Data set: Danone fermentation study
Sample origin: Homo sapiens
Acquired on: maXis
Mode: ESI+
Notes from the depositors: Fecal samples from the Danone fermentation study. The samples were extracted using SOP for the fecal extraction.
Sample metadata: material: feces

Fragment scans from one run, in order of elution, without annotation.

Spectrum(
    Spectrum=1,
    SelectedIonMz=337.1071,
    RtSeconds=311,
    mzs=[296.2633, 329.0046, 335.2197, 337.1038],
    intensities=[1, 1, 11, 100]
)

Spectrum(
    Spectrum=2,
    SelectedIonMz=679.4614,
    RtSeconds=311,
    mzs=[83.0468, 135.1154, 151.1484, 195.1097, 196.9848, 243.1896, 263.1062, 318.2964, 335.2217, 337.1032, 337.1624, 338.1045, 363.1253, 365.1366, 365.2331, 366.1387, 367.1340, 416.0349, 437.1976, 476.1980, 519.7891, 550.0264, 591.0854, 600.8959, 635.6730, 677.3242, 677.4376, 679.4634],
    intensities=[2, 2, 2, 3, 3, 2, 3, 2, 7, 42, 2, 16, 3, 100, 2, 23, 3, 2, 3, 2, 2, 2, 2, 2, 2, 3, 2, 63]
)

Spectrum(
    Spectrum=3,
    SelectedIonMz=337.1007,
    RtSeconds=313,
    mzs=[335.2185, 337.1046],
    intensities=[23, 100]
)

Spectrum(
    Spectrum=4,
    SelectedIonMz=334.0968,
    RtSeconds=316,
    mzs=[105.0333, 149.0594, 150.0625, 179.0015, 197.0121, 215.0225, 285.0666, 334.0961],
    intensities=[16, 100, 12, 4, 5, 6, 2, 35]
)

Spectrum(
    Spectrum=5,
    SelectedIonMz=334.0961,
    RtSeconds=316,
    mzs=[105.0333, 149.0593, 150.0627, 197.0117, 215.0223, 334.0964],
    intensities=[10, 100, 15, 4, 4, 26]
)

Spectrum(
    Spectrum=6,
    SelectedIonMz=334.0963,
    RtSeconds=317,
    mzs=[105.0332, 149.0595, 150.0627, 179.0016, 197.0119, 215.0233, 334.0972],
    intensities=[12, 100, 12, 3, 4, 4, 28]
)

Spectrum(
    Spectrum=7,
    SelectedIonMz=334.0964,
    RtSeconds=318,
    mzs=[105.0331, 149.0595, 150.0625, 179.0009, 197.0120, 215.0228, 334.0969],
    intensities=[14, 100, 13, 3, 5, 5, 40]
)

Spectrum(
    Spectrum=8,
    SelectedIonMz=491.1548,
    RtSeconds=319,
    mzs=[105.0335, 149.0594, 150.0627, 160.9901, 179.0009, 197.0124, 215.0225, 285.0646, 334.0966, 335.0983, 371.0804, 389.0906, 475.1073, 476.1080],
    intensities=[7, 17, 2, 2, 4, 6, 5, 3, 100, 10, 4, 2, 8, 2]
)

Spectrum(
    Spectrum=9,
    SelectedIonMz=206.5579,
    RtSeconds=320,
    mzs=[77.0360, 85.0273, 105.0104, 105.0340, 106.0315, 116.9954, 123.0449, 144.0976, 144.9586, 147.9845, 148.0860, 150.9827, 160.9752, 160.9928, 161.9948, 164.9825, 165.1110, 166.1160, 168.0907, 168.9917, 172.9858, 179.0011, 183.9202, 185.0154, 195.0481, 195.0964, 197.0129, 204.0533],
    intensities=[3, 3, 3, 100, 4, 3, 2, 4, 2, 4, 9, 3, 4, 3, 2, 4, 5, 4, 4, 2, 4, 12, 4, 5, 18, 3, 39, 31]
)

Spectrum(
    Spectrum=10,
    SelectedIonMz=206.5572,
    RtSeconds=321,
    mzs=[77.0418, 95.0496, 105.0337, 106.0387, 115.0500, 124.0845, 137.0223, 148.0865, 150.9621, 150.9857, 152.9853, 161.0018, 161.9934, 165.0795, 165.1146, 167.9893, 168.9959, 178.9531, 179.0005, 187.1171, 195.0104, 195.0480, 195.1257, 195.2162, 196.1212, 197.0151, 198.0135, 204.0518],
    intensities=[5, 11, 100, 7, 5, 4, 3, 10, 4, 11, 3, 5, 5, 4, 4, 4, 4, 8, 21, 5, 6, 22, 6, 5, 6, 21, 3, 11]
)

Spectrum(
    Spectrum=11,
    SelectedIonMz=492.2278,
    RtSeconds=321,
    mzs=[105.0332, 149.0600, 179.0009, 197.0113, 215.0222, 285.0653, 334.0964, 335.0989, 335.1692, 336.0910, 371.0784, 389.0874, 475.1070],
    intensities=[8, 20, 4, 4, 4, 3, 100, 13, 2, 4, 4, 3, 9]
)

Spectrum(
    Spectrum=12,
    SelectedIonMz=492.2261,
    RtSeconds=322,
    mzs=[105.0337, 149.0598, 150.0630, 178.9993, 197.0138, 215.0226, 267.0563, 334.0971, 335.0982, 371.0795, 389.0909, 475.1054, 476.1099],
    intensities=[10, 15, 2, 3, 2, 5, 3, 100, 10, 3, 3, 7, 2]
)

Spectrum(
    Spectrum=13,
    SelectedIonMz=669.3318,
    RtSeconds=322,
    mzs=[149.0595, 232.1239, 305.1145, 337.1009, 337.2024, 338.1086, 338.2010, 348.1186, 353.0778, 353.1912, 353.2307, 354.0824, 354.1834, 355.0852, 355.1758, 355.2147, 356.2173, 371.2127, 373.1326, 373.2256, 374.2326, 391.2332, 392.2353, 395.2331, 510.7018, 511.7661, 667.3073, 669.3339],
    intensities=[7, 5, 5, 26, 12, 19, 5, 5, 62, 11, 5, 13, 5, 7, 5, 36, 20, 8, 5, 100, 12, 32, 10, 6, 5, 5, 15, 71]
)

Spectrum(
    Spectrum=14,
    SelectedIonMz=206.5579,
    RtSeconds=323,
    mzs=[77.0404, 83.0542, 84.9590, 85.0994, 104.9950, 105.0336, 106.0378, 137.0606, 160.9916, 164.9589, 165.0872, 165.1132, 166.1009, 168.9961, 178.1167, 179.0029, 186.1126, 195.0089, 195.0482, 196.1001, 197.0125, 199.0251, 203.0326, 204.0538, 204.8416],
    intensities=[9, 5, 6, 4, 9, 100, 11, 5, 7, 4, 8, 17, 12, 4, 7, 19, 6, 6, 45, 4, 19, 8, 9, 16, 6]
)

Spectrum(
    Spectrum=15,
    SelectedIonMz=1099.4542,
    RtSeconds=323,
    mzs=[117.0703, 171.1190, 179.0838, 183.1167, 193.1001, 209.1329, 299.1723, 337.0906, 417.1362, 417.2401, 477.2711, 478.2767, 525.3102, 623.1924, 680.3210, 739.3289, 799.3735, 859.3734, 919.3816, 920.4028, 933.2937, 979.4112, 980.4224, 1018.8455, 1039.4456, 1040.4531, 1041.4552, 1099.4565],
    intensities=[6, 4, 4, 7, 5, 7, 4, 5, 4, 8, 5, 6, 4, 4, 4, 5, 7, 5, 7, 5, 4, 15, 9, 4, 15, 9, 4, 100]
)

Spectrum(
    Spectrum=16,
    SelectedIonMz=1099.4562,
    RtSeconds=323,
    mzs=[133.0651, 147.0714, 181.0997, 185.1004, 207.1151, 279.1704, 337.0999, 357.2188, 391.0879, 417.2414, 477.2597, 537.2857, 729.3768, 792.4932, 799.3340, 800.3568, 859.3748, 860.3653, 919.4014, 920.3918, 979.4080, 980.4224, 981.4406, 1039.3721, 1039.4406, 1040.4432, 1041.4548, 1099.4583],
    intensities=[3, 3, 4, 6, 4, 3, 4, 5, 3, 5, 4, 5, 3, 3, 3, 4, 10, 7, 5, 3, 7, 6, 5, 3, 15, 8, 4, 100]
)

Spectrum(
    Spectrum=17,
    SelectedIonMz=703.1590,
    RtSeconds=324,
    mzs=[99.0847, 149.0567, 150.0602, 160.9902, 179.0040, 197.0114, 305.1322, 315.1067, 317.7998, 334.1083, 337.1054, 338.1108, 365.1371, 371.0869, 386.1401, 386.1899, 389.0457, 389.2270, 390.0457, 391.1969, 393.2602, 406.9931, 407.0579, 408.0674, 409.0545, 577.8574, 701.4230, 703.1549],
    intensities=[6, 16, 7, 13, 7, 6, 6, 6, 6, 6, 45, 10, 9, 7, 10, 5, 23, 8, 13, 6, 25, 9, 100, 24, 21, 7, 6, 8]
)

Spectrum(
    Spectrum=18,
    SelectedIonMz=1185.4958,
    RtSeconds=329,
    mzs=[169.1071, 182.0942, 185.1449, 221.1331, 261.1077, 383.2404, 443.2638, 453.5454, 503.2767, 560.0354, 563.3041, 765.3445, 766.3470, 818.6088, 825.3494, 885.3896, 945.4059, 946.4105, 1005.4371, 1006.4451, 1065.4523, 1066.4500, 1125.2639, 1125.4777, 1126.3904, 1126.4789, 1128.5153, 1185.4902],
    intensities=[3, 3, 3, 5, 3, 5, 5, 5, 3, 4, 6, 5, 4, 4, 5, 5, 6, 4, 7, 5, 8, 8, 5, 19, 4, 10, 3, 100]
)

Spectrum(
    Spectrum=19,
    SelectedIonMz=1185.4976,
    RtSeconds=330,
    mzs=[151.0619, 191.0839, 209.1335, 277.1611, 325.1990, 361.1507, 383.2384, 460.8438, 503.2804, 505.2432, 516.2575, 563.2999, 615.2803, 739.0875, 765.3295, 825.3697, 885.4097, 945.4294, 946.4124, 949.5019, 1005.4386, 1065.4697, 1066.4629, 1067.4810, 1125.4740, 1126.4918, 1127.4634, 1185.4958],
    intensities=[2, 2, 4, 3, 2, 4, 2, 2, 3, 3, 3, 2, 2, 2, 3, 3, 3, 3, 3, 3, 6, 8, 4, 2, 8, 9, 4, 100]
)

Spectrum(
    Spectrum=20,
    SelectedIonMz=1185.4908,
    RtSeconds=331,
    mzs=[183.1126, 192.0919, 207.1125, 226.1327, 232.1240, 253.1178, 384.2376, 389.2084, 401.2532, 442.4727, 464.9204, 471.2474, 504.2806, 688.0584, 765.3444, 766.3312, 825.3900, 885.4058, 886.3861, 945.9572, 1002.0064, 1005.4290, 1006.4393, 1065.4552, 1125.4719, 1126.4946, 1127.4767, 1185.4976],
    intensities=[3, 3, 6, 4, 3, 3, 3, 3, 3, 3, 3, 3, 4, 4, 4, 5, 3, 7, 6, 3, 3, 10, 5, 10, 19, 9, 5, 100]
)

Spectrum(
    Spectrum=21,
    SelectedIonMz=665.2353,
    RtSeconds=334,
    mzs=[135.1162, 337.1049, 338.1059, 351.1191, 352.1216, 353.1335],
    intensities=[3, 45, 8, 100, 23, 3]
)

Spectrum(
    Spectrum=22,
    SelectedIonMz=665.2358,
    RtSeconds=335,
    mzs=[337.1039, 338.1076, 351.1194, 352.1233, 353.1288],
    intensities=[42, 10, 100, 17, 4]
)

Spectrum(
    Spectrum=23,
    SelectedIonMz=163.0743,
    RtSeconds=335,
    mzs=[77.0383, 83.9409, 105.0329, 106.0349, 119.0282, 119.0472, 122.0715, 163.0751],
    intensities=[6, 8, 50, 10, 8, 20, 5, 100]
)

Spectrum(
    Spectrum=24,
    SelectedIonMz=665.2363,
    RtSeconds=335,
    mzs=[337.1048, 338.1068, 351.1201, 352.1216, 353.1229],
    intensities=[60, 13, 100, 18, 3]
)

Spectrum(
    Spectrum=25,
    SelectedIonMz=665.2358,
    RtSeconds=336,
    mzs=[337.1039, 338.1063, 339.1122, 351.1206, 352.1212, 353.1276],
    intensities=[77, 14, 3, 100, 20, 3]
)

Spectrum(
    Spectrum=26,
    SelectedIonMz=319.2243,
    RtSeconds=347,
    mzs=[99.9883, 105.0355, 123.0809, 133.0680, 133.0982, 141.0988, 147.0316, 149.0631, 150.0455, 150.0627, 151.0633, 154.1328, 172.9521, 186.0429, 193.0814, 196.0725, 209.1539, 231.1064, 294.1977, 298.1540, 300.2035, 301.1046, 301.2178, 303.1627, 305.1456, 317.2357, 317.3212, 319.2275],
    intensities=[7, 6, 6, 5, 8, 5, 6, 12, 5, 10, 16, 7, 8, 7, 8, 7, 7, 8, 5, 6, 5, 5, 8, 10, 5, 10, 6, 100]
)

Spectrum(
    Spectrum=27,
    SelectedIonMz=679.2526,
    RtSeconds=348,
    mzs=[335.1895, 337.1043, 338.1074, 365.1364, 366.1403, 367.1401, 677.3389],
    intensities=[5, 100, 19, 62, 14, 3, 4]
)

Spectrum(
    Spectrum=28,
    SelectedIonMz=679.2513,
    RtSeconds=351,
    mzs=[337.1042, 338.1082, 339.1118, 365.1359, 366.1384, 676.4065, 676.8968],
    intensities=[100, 18, 3, 59, 15, 3, 3]
)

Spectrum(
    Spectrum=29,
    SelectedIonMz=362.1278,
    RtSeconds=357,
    mzs=[105.0332, 163.0752, 164.0782, 179.0009, 197.0109, 215.0230, 301.1081, 362.1287],
    intensities=[28, 100, 17, 2, 3, 3, 4, 19]
)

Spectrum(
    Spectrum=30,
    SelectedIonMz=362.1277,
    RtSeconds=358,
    mzs=[105.0332, 163.0750, 164.0786, 215.0214, 301.1104, 362.1288],
    intensities=[24, 100, 13, 3, 4, 17]
)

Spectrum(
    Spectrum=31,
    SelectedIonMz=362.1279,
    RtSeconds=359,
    mzs=[105.0335, 106.0364, 163.0749, 164.0787, 215.0221, 301.1103, 362.1290],
    intensities=[26, 2, 100, 15, 3, 5, 14]
)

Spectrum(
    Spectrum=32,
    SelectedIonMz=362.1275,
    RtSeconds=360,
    mzs=[105.0333, 163.0751, 164.0786, 215.0225, 301.1100, 362.1273],
    intensities=[24, 100, 16, 2, 4, 13]
)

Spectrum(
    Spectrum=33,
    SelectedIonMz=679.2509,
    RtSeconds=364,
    mzs=[133.0867, 177.1134, 337.1044, 337.2060, 338.1074, 365.1351, 366.1392, 367.1422],
    intensities=[3, 3, 35, 2, 7, 100, 20, 4]
)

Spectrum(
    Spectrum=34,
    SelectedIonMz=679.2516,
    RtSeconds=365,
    mzs=[133.0862, 337.1042, 338.1088, 365.1355, 366.1387, 367.1408],
    intensities=[3, 36, 8, 100, 23, 4]
)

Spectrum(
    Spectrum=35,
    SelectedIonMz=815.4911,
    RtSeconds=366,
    mzs=[87.0445, 89.0601, 124.0798, 133.0874, 144.0754, 163.0741, 177.1117, 210.1224, 221.1364, 243.1485, 247.2034, 265.1670, 291.2319, 335.2605, 365.1332, 451.2280, 768.4563, 772.9324, 804.4897, 805.5102, 811.5399, 812.0263, 812.4842, 812.5348, 813.0143, 813.5151, 813.9178, 815.4898],
    intensities=[4, 9, 2, 10, 3, 1, 8, 2, 3, 3, 3, 2, 5, 2, 2, 2, 2, 2, 2, 3, 2, 2, 4, 2, 46, 38, 2, 100]
)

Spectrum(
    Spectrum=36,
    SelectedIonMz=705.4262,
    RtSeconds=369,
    mzs=[87.0441, 89.0594, 102.0685, 121.0643, 131.0699, 133.0864, 144.0776, 147.0810, 165.0908, 175.0963, 177.1122, 199.1252, 221.1376, 243.1537, 247.2036, 265.1630, 291.2311, 335.2591, 365.1350, 366.1390, 407.2032, 419.2218, 694.4298, 694.9373, 702.4274, 702.9449, 703.4480, 705.4230],
    intensities=[2, 6, 2, 1, 2, 6, 1, 1, 1, 1, 4, 2, 5, 2, 2, 1, 4, 2, 38, 7, 2, 1, 2, 3, 1, 33, 22, 100]
)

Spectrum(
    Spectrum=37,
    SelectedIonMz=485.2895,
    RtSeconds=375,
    mzs=[85.1000, 87.0427, 89.0590, 119.0865, 121.0630, 121.1020, 127.1449, 133.0848, 144.0833, 166.0903, 173.1243, 177.1111, 188.1043, 189.1121, 191.1075, 199.1145, 210.1173, 281.2364, 291.2366, 377.2542, 391.1946, 411.7310, 419.2199, 469.3427, 482.2983, 482.7840, 483.2652, 485.2913],
    intensities=[6, 4, 6, 3, 6, 4, 4, 17, 4, 6, 3, 12, 5, 4, 5, 3, 4, 3, 4, 3, 3, 4, 3, 4, 4, 4, 5, 100]
)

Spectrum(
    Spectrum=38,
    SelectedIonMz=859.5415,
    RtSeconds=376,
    mzs=[89.0593, 118.0927, 133.0856, 134.0875, 164.9825, 177.1121, 214.1162, 215.0939, 243.1211, 247.2055, 315.1989, 334.2075, 365.1278, 394.4171, 546.6270, 561.8108, 595.3364, 611.3273, 641.3597, 651.4158, 773.4363, 855.5693, 855.5990, 856.5880, 857.0497, 857.4586, 857.5249, 859.5417],
    intensities=[3, 1, 3, 1, 1, 1, 1, 1, 1, 1, 1, 1, 1, 1, 1, 1, 1, 2, 1, 1, 1, 3, 3, 1, 1, 2, 3, 100]
)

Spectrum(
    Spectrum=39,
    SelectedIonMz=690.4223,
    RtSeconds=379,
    mzs=[89.0576, 121.0660, 133.0851, 135.1186, 144.0825, 153.1844, 177.1140, 221.1341, 247.2025, 254.1346, 261.2230, 287.2384, 305.2574, 315.1728, 319.2205, 337.1006, 365.1383, 379.1539, 379.2371, 380.1497, 393.2647, 407.1996, 508.7847, 679.4235, 687.4619, 687.9423, 688.4362, 690.4156],
    intensities=[4, 4, 7, 4, 4, 4, 11, 10, 5, 4, 7, 5, 5, 5, 15, 12, 8, 53, 5, 4, 4, 4, 4, 4, 4, 51, 24, 100]
)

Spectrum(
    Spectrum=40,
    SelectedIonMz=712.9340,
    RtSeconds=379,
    mzs=[80.0585, 89.0595, 119.0577, 131.0686, 133.0810, 221.1377, 227.1293, 258.1340, 261.2229, 269.1017, 278.8070, 319.2251, 365.1348, 366.1354, 367.1471, 419.2536, 421.2117, 507.2994, 587.1205, 701.4278, 701.9528, 709.4349, 709.5045, 709.8617, 709.9457, 710.4579, 710.9552, 712.9318],
    intensities=[5, 17, 6, 10, 9, 8, 8, 6, 9, 7, 7, 9, 7, 9, 5, 6, 10, 7, 5, 5, 7, 7, 8, 7, 15, 26, 13, 100]
)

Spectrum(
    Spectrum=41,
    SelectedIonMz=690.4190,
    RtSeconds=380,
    mzs=[89.0609, 121.0612, 131.0712, 133.0860, 143.1000, 177.1201, 199.1343, 219.1780, 318.2012, 319.2235, 331.1696, 337.1017, 375.2676, 379.1568, 380.1609, 407.2033, 463.2472, 495.2449, 533.2954, 571.3343, 618.5232, 679.9318, 687.4122, 687.9464, 688.4409, 688.7131, 688.9112, 690.4206],
    intensities=[16, 5, 5, 9, 5, 6, 4, 5, 4, 5, 4, 5, 6, 26, 12, 5, 6, 4, 5, 7, 4, 5, 6, 29, 26, 5, 4, 100]
)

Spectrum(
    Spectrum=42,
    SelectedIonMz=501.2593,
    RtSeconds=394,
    mzs=[87.0434, 89.0577, 158.9800, 215.0447, 233.0571, 235.1777, 315.0654, 327.1290, 345.1484, 371.1242, 373.7809, 389.1298, 399.1926, 401.2069, 402.2084, 427.1806, 433.1795, 443.3308, 445.1975, 446.1976, 485.3400, 497.8224, 498.3273, 498.7951, 498.8192, 499.2935, 499.3457, 501.2582],
    intensities=[1, 1, 1, 4, 1, 1, 1, 1, 2, 2, 1, 1, 2, 1, 1, 2, 1, 1, 4, 2, 1, 1, 2, 1, 1, 1, 1, 100]
)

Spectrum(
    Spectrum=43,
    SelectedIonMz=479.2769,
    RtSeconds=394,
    mzs=[85.1003, 89.0588, 133.0851, 136.9990, 145.0052, 147.0213, 163.0140, 172.9982, 191.0102, 193.0622, 200.9935, 219.0045, 220.0067, 237.0134, 249.1281, 275.0713, 283.1859, 293.0801, 294.0828, 349.1398, 350.1449, 405.2005, 423.2139, 465.3790, 466.3798, 477.2597, 477.3252, 479.2747],
    intensities=[4, 13, 9, 50, 5, 5, 10, 6, 23, 13, 12, 100, 6, 12, 7, 7, 5, 12, 4, 40, 9, 25, 18, 31, 9, 5, 6, 63]
)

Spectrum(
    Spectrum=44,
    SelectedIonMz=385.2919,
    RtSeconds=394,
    mzs=[80.0556, 87.0424, 89.0601, 111.8423, 121.1026, 123.0825, 123.1196, 145.1006, 147.1134, 149.0615, 153.1300, 156.1027, 190.9646, 199.0770, 217.1959, 222.0868, 227.1077, 231.0779, 257.1633, 280.9183, 309.1974, 349.2730, 355.2188, 365.3296, 373.2297, 382.0419, 383.2816, 385.2921],
    intensities=[1, 1, 2, 1, 2, 1, 1, 1, 1, 1, 1, 1, 1, 1, 2, 1, 1, 1, 1, 1, 1, 1, 1, 1, 1, 1, 1, 100]
)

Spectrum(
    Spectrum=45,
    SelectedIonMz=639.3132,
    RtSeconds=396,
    mzs=[89.0590, 133.0841, 177.1110, 271.2549, 315.2910, 325.1982, 326.2021, 327.2041, 337.1034, 338.1084, 341.1661, 459.2838, 636.4171],
    intensities=[4, 9, 4, 2, 3, 100, 17, 3, 69, 16, 3, 4, 3]
)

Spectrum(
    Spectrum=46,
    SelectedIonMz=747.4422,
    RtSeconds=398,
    mzs=[179.0688, 259.0345, 315.0975, 333.1050, 389.1692, 445.2331, 446.2360, 447.2366],
    intensities=[3, 3, 5, 3, 7, 100, 23, 3]
)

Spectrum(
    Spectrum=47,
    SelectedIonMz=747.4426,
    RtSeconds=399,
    mzs=[179.0675, 259.0348, 315.0977, 333.1050, 389.1712, 445.2327, 446.2358, 447.2388],
    intensities=[3, 3, 4, 2, 7, 100, 25, 4]
)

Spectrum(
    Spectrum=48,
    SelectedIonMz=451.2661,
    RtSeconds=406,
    mzs=[97.1071, 103.0353, 161.1247, 205.1617, 210.1234, 223.1408, 229.1570, 232.1351, 247.1684, 252.7247, 253.1278, 255.1386, 287.6830, 315.2426, 316.2901, 329.2488, 339.1381, 351.6928, 387.2051, 395.2036, 403.3175, 408.3239, 435.2961, 435.3395, 437.3337, 442.2942, 449.2931, 451.2663],
    intensities=[2, 2, 2, 3, 4, 1, 5, 2, 4, 1, 4, 2, 2, 1, 1, 2, 3, 2, 2, 7, 2, 1, 2, 3, 2, 3, 2, 100]
)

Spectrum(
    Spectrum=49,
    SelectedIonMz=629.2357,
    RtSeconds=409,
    mzs=[89.0594, 103.0415, 133.0843, 142.9449, 149.0603, 177.0908, 181.1578, 185.0570, 189.0001, 213.1250, 261.1131, 325.1936, 337.1028, 338.1129, 345.2412, 347.7270, 408.3422, 409.1240, 414.3848, 428.3639, 507.2129, 516.3405, 611.4687, 626.0438, 626.4578, 626.6790, 627.4247, 629.2350],
    intensities=[5, 4, 7, 4, 5, 5, 5, 4, 6, 4, 14, 10, 19, 8, 4, 4, 4, 27, 5, 4, 7, 4, 11, 5, 6, 5, 4, 100]
)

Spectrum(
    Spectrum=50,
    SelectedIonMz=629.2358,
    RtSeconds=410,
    mzs=[89.0624, 133.0835, 143.0892, 149.0623, 184.1202, 261.1050, 262.1132, 283.2034, 297.2437, 325.1372, 325.1927, 337.1038, 338.1113, 339.1109, 343.2638, 409.1142, 427.3557, 445.3655, 464.3789, 470.2248, 507.2008, 508.2046, 592.9952, 609.2853, 611.4768, 627.3950, 627.4822, 629.2352],
    intensities=[2, 3, 2, 3, 2, 5, 4, 2, 2, 2, 3, 13, 7, 2, 4, 10, 4, 2, 3, 2, 3, 2, 2, 2, 3, 4, 3, 100]
)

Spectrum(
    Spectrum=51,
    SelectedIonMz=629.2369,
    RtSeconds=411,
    mzs=[125.0968, 130.0588, 133.0846, 149.0623, 177.1145, 187.1564, 189.0182, 261.1080, 262.1203, 312.2552, 323.2374, 337.1006, 337.1253, 338.1104, 339.8404, 409.1239, 427.3496, 446.3702, 482.3140, 507.1960, 508.1978, 538.3893, 539.0743, 566.4201, 591.4684, 611.4760, 612.4702, 629.2374],
    intensities=[3, 2, 7, 3, 7, 2, 3, 9, 3, 3, 2, 5, 4, 6, 2, 11, 2, 5, 2, 6, 4, 2, 2, 3, 2, 3, 4, 100]
)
